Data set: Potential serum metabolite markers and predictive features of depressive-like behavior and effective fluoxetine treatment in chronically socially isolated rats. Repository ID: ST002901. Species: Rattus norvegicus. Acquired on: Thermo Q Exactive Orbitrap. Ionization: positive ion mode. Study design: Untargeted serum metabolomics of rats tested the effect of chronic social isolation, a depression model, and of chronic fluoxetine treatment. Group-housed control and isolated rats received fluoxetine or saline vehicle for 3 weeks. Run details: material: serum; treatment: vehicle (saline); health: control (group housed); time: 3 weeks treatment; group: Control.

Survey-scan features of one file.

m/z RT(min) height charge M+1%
105.0421 0.28 2.8e5 - -
83.0411 0.34 2.7e4 - -
108.0680 0.40 3.2e5 - -
64.0159 0.40 2.2e5 - -
83.0575 0.46 4.6e5 - -
76.0393 0.64 3.8e4 - -
83.0705 0.70 2.6e4 - -
183.1012 0.76 9.1e5 - -
83.0678 0.76 7.0e4 - -
83.0716 0.76 2.5e4 - -
83.0626 0.82 4.4e5 - -
706.6109 0.87 1.1e6 1 56
687.5688 0.87 5.7e5 - -
896.7679 0.87 1.6e5 - -
671.5738 0.93 1.6e6 1 49
319.2258 0.93 1.2e6 - -
317.2102 0.93 1.1e6 - -
504.3206 0.93 1.0e6 - -
335.2206 0.93 8.1e5 1 22
117.0696 0.93 7.5e5 - -
872.7664 0.93 7.4e5 1 62
119.0853 0.93 7.3e5 - -
315.1946 0.93 7.1e5 - -
152.0703 0.93 6.9e5 - -
299.1996 0.93 6.3e5 - -
175.1478 0.93 5.9e5 - -
165.0907 0.93 5.3e5 - -
333.2051 0.93 4.8e5 - -
129.0696 0.93 4.5e5 - -
193.1583 0.93 4.3e5 - -
135.1165 0.93 4.3e5 - -
133.1009 0.93 4.3e5 - -
351.2156 0.93 4.3e5 - -
233.1530 0.93 4.2e5 - -
121.1009 0.93 3.8e5 - -
115.0540 0.93 3.6e5 - -
848.7665 0.93 3.4e5 1 61
846.7514 0.93 3.3e5 1 58
109.1010 0.93 3.1e5 - -
205.1219 0.93 2.3e5 - -
128.1066 0.93 2.3e5 - -
427.3559 0.93 2.1e5 - -
135.0801 0.93 2.1e5 - -
219.1374 0.93 2.0e5 - -
132.0805 0.93 2.0e5 - -
898.7822 0.93 1.7e5 1 66
139.0751 0.93 1.7e5 - -
137.0958 0.93 1.3e5 - -
183.1012 0.99 1.3e6 - -
181.0789 0.99 9.3e5 - -
570.4559 0.99 7.8e5 - -
874.7821 0.99 7.6e5 1 63
169.0855 0.99 3.9e5 - -
282.2782 0.99 3.8e5 - -
171.1487 0.99 3.6e5 - -
386.2529 0.99 3.4e5 - -
123.0802 0.99 2.9e5 - -
614.4822 0.99 2.9e5 - -
251.1845 0.99 1.7e5 - -
250.1430 0.99 1.3e5 - -
209.1167 0.99 1.0e5 - -
328.3197 0.99 1.0e5 - -
97.0646 0.99 1.0e5 - -
171.1375 0.99 9.1e4 - -
153.0906 0.99 8.5e4 - -
300.2009 1.04 1.6e6 - -
61.0397 1.04 1.5e6 - -
60.0445 1.04 1.4e6 - -
344.2268 1.04 1.2e6 - -
179.1174 1.04 1.2e6 - -
251.0841 1.04 9.8e5 - -
84.0572 1.04 9.7e5 - -
83.0629 1.04 9.0e5 - -
283.1741 1.04 9.0e5 - -
114.0911 1.04 7.4e5 - -
226.1431 1.04 3.9e5 - -
139.1114 1.04 3.2e5 - -
212.1275 1.04 3.1e5 - -
102.0659 1.04 3.1e5 - -
83.0636 1.04 3.0e5 - -
83.0501 1.04 2.9e5 - -
194.1172 1.04 2.2e5 - -
101.0707 1.04 1.9e5 - -
599.5014 1.04 1.8e5 - -
180.1014 1.04 1.6e5 - -
72.0807 1.04 1.6e5 - -
83.0684 1.04 1.5e5 - -
125.0958 1.04 1.5e5 - -
166.0859 1.04 1.2e5 - -
115.0752 1.04 6.9e4 - -
238.0620 1.10 5.2e5 - -
208.1325 1.10 5.0e5 - -
876.7953 1.10 4.5e5 1 53
170.1170 1.10 3.5e5 - -
627.5326 1.10 3.2e5 - -
461.3973 1.10 2.9e5 - -
206.1168 1.10 2.2e5 - -
168.1225 1.10 2.2e5 - -
67.0417 1.10 2.1e5 - -
476.3048 1.10 2.1e5 - -
